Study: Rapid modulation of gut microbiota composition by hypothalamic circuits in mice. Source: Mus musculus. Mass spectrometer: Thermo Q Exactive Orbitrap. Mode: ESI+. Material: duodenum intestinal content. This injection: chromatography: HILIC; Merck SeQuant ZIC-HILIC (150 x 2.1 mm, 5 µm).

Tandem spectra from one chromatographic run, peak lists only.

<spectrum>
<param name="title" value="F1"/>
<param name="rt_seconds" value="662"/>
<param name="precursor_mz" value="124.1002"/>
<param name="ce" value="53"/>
<mass_to_charge>77.091 59.068 83.049 61.065 75.076</mass_to_charge>
<height>100 31 12 5 2</height>
</spectrum>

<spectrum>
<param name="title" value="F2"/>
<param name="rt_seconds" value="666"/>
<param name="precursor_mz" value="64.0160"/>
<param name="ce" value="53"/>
<mass_to_charge>64.019 62.511 50.467</mass_to_charge>
<height>100 42 34</height>
</spectrum>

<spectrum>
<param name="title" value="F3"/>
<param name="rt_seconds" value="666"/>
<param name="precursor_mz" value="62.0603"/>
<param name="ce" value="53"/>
<mass_to_charge>62.060</mass_to_charge>
<height>100</height>
</spectrum>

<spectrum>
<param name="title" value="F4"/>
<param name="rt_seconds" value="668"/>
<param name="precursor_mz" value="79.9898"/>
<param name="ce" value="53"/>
<mass_to_charge>67.762</mass_to_charge>
<height>100</height>
</spectrum>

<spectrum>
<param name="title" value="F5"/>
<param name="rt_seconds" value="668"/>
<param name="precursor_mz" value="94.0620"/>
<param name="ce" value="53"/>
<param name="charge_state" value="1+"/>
<mass_to_charge>94.062 53.026 74.049</mass_to_charge>
<height>100 17 14</height>
</spectrum>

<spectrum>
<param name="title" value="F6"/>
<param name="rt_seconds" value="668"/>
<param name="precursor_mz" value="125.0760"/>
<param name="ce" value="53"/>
<mass_to_charge>78.067 60.057 107.066 125.077 89.055</mass_to_charge>
<height>100 89 23 7 3</height>
</spectrum>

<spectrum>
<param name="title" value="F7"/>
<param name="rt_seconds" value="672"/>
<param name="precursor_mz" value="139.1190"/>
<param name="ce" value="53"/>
<mass_to_charge>92.110 74.087 81.034 121.039 92.005 92.000 93.045 53.039 61.065 66.034</mass_to_charge>
<height>100 11 7 4 4 4 3 3 3 2</height>
</spectrum>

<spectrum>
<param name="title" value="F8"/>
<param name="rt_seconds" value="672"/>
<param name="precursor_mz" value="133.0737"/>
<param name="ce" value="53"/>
<mass_to_charge>91.058 90.055 87.100 88.059 92.059 115.070 116.054 86.097</mass_to_charge>
<height>100 54 9 4 4 3 2 2</height>
</spectrum>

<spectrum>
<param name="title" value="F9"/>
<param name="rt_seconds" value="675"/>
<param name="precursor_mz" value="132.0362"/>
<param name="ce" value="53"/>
<mass_to_charge>90.055 87.055 114.066</mass_to_charge>
<height>100 5 3</height>
</spectrum>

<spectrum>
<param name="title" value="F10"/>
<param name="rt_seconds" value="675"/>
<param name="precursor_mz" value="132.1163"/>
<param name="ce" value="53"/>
<mass_to_charge>90.055 87.055 114.066</mass_to_charge>
<height>100 5 3</height>
</spectrum>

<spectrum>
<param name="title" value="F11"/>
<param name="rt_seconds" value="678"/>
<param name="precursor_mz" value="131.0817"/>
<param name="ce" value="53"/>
<mass_to_charge>90.055</mass_to_charge>
<height>100</height>
</spectrum>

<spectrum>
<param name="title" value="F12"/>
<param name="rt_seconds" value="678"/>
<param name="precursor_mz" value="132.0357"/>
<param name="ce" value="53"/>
<mass_to_charge>90.055 87.055 114.066</mass_to_charge>
<height>100 5 3</height>
</spectrum>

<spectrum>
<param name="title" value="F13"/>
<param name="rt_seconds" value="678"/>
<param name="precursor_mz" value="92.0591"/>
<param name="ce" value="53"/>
<mass_to_charge>92.060 88.522 65.216 60.778 87.393 61.212 66.857</mass_to_charge>
<height>100 71 66 64 63 59 58</height>
</spectrum>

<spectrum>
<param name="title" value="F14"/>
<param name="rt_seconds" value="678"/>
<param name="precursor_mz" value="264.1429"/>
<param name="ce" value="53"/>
<mass_to_charge>132.077 133.081 90.055 91.058 98.984</mass_to_charge>
<height>100 72 47 21 6</height>
</spectrum>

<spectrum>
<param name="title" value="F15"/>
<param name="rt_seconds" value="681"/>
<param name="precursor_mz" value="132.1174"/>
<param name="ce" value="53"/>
<mass_to_charge>90.055 87.055 86.096 114.066</mass_to_charge>
<height>100 5 4 3</height>
</spectrum>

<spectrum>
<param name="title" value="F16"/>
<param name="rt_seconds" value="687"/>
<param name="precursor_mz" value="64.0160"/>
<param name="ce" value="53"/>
<mass_to_charge>64.019 58.710</mass_to_charge>
<height>100 42</height>
</spectrum>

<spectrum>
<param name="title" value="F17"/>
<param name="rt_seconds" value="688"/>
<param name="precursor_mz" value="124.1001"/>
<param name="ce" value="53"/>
<mass_to_charge>77.091 59.068 83.049 59.053 61.065 107.033 106.062 87.069 81.053</mass_to_charge>
<height>100 33 15 5 4 3 2 2 2</height>
</spectrum>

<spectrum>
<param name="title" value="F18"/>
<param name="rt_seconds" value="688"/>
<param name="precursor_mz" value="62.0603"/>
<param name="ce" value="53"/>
<mass_to_charge>62.060 51.242</mass_to_charge>
<height>100 5</height>
</spectrum>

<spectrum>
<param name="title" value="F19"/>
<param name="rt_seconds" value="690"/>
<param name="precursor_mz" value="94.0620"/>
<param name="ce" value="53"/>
<mass_to_charge>94.062 92.002 66.838</mass_to_charge>
<height>100 78 54</height>
</spectrum>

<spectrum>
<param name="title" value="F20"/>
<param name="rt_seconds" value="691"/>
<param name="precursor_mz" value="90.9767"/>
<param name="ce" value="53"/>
<mass_to_charge>73.084 84.867 53.945</mass_to_charge>
<height>100 36 34</height>
</spectrum>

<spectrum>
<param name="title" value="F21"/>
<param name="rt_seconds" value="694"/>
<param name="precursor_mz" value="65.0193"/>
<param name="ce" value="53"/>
<mass_to_charge>50.996 62.680 62.085 50.240 59.178 57.614 51.708 52.410 63.234 60.336 61.281 61.584 54.147 60.404 62.032 58.917 57.053 51.995 53.903</mass_to_charge>
<height>100 100 88 84 82 81 80 79 77 76 76 76 75 74 71 68 67 63 61</height>
</spectrum>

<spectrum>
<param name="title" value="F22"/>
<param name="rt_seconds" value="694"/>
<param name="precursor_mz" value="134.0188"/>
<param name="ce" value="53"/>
<mass_to_charge>86.096 92.002 88.076 98.060 134.019 70.065 81.008 68.896 74.060 83.102 76.971</mass_to_charge>
<height>100 90 74 58 52 39 38 36 36 34 34</height>
</spectrum>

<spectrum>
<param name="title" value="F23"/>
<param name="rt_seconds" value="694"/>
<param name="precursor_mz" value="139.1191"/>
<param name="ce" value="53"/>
<mass_to_charge>92.110 74.087 122.069 81.034 60.057</mass_to_charge>
<height>100 12 3 3 2</height>
</spectrum>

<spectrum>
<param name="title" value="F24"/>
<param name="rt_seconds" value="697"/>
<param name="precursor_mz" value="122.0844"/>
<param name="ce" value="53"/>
<mass_to_charge>75.076 122.085 105.070 79.054</mass_to_charge>
<height>100 18 13 2</height>
</spectrum>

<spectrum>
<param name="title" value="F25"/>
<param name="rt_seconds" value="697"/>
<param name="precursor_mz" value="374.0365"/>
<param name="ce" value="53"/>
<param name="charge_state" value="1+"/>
<mass_to_charge>374.037 62.982 92.004 159.996 205.986 214.007 117.988 213.023 195.996 173.030 120.003 253.017 132.003 245.049 191.041 187.046 231.034 189.026 177.008 175.045 174.015 245.978 199.045 249.029 171.996 205.073</mass_to_charge>
<height>100 7 4 4 3 3 2 2 2 2 2 1 1 1 1 1 1 1 1 1 1 1 1 1 1 1</height>
</spectrum>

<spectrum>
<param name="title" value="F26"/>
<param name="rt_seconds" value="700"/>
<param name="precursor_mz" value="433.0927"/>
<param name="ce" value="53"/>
<mass_to_charge>365.106 267.045 104.992 387.088 433.094 207.025 62.982 147.003 392.034 90.977 177.014 327.067 107.008 124.938 119.008 226.952 228.958 116.992 92.004 159.003 131.980 364.930 225.034 349.913 297.817 158.964 69.969 59.962</mass_to_charge>
<height>100 82 65 64 50 43 25 23 22 22 16 15 9 8 7 7 6 5 4 3 3 3 3 3 2 2 2 2</height>
</spectrum>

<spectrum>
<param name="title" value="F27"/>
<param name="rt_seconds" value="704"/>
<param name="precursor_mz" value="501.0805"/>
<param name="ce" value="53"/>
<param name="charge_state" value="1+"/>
<mass_to_charge>335.033 267.045 455.075 104.992 395.053 365.105 177.014 62.982 147.003 90.977 107.008 334.992 119.008 92.002 228.956 116.993 121.083 335.064</mass_to_charge>
<height>100 78 64 59 47 45 23 21 21 17 9 5 4 4 4 4 3 2</height>
</spectrum>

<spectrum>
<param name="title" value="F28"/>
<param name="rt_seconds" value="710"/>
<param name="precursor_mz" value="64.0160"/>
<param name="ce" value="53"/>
<mass_to_charge>64.215 62.748</mass_to_charge>
<height>100 92</height>
</spectrum>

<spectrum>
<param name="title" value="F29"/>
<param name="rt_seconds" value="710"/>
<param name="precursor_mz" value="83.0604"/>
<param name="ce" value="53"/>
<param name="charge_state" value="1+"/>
<mass_to_charge>83.061 58.946</mass_to_charge>
<height>100 23</height>
</spectrum>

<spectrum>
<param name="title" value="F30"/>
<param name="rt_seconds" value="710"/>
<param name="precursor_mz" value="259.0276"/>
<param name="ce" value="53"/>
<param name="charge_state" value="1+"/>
<mass_to_charge>191.041 173.030 62.982 123.007</mass_to_charge>
<height>100 7 2 2</height>
</spectrum>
